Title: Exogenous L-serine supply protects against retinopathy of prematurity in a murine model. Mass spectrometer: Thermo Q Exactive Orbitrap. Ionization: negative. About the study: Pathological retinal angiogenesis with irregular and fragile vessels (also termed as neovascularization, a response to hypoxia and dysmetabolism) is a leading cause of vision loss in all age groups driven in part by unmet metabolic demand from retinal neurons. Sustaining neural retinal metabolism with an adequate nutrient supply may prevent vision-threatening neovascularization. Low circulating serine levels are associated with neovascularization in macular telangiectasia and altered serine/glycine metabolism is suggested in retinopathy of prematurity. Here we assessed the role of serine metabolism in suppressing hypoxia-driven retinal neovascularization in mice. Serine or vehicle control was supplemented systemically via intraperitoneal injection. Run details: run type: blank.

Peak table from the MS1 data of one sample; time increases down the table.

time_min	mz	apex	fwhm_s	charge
8.97	192.902	7.0e3	87	-
8.97	232.083	6.8e3	21	-
9.00	125.071	5.9e3	41	-
9.00	314.872	5.4e3	41	-
9.02	129.091	5.1e3	7	-
9.04	106.060	1.8e4	21	-
9.04	256.913	8.2e3	159	-
9.04	183.010	6.3e3	19	-
9.06	227.034	1.0e4	47	-
9.06	164.034	6.1e3	33	-
9.06	180.990	5.7e3	11	-
9.06	222.925	5.4e3	62	-
9.09	94.963	2.2e4	15	-
9.09	118.993	6.4e3	29	-
9.09	154.912	6.1e3	37	-
9.11	353.214	6.0e3	29	-
9.14	282.083	7.5e3	13	-
9.14	109.990	5.9e3	35	-
9.18	276.930	8.4e3	24	-
9.18	183.010	7.3e3	74	-
9.18	342.996	7.2e3	43	-
9.18	157.988	6.3e3	43	-
9.21	136.862	1.4e4	8	-
9.21	116.899	8.3e3	21	-
9.21	209.826	6.4e3	28	-
9.21	84.707	5.7e3	19	-
9.23	499.148	1.7e4	40	-
9.23	271.056	8.1e3	10	-
9.23	117.019	7.9e3	8	-
9.23	173.045	7.7e3	5	-
9.23	78.384	5.8e3	14	-
9.25	310.877	6.2e3	31	-
9.25	112.984	5.8e3	15	-
9.25	293.178	5.4e3	40	-
9.27	182.046	7.0e3	12	-
9.27	78.384	6.8e3	19	-
9.27	309.152	6.3e3	40	-
9.27	87.007	5.4e3	33	-
9.30	207.864	6.0e3	26	-
9.30	193.034	5.6e3	32	-
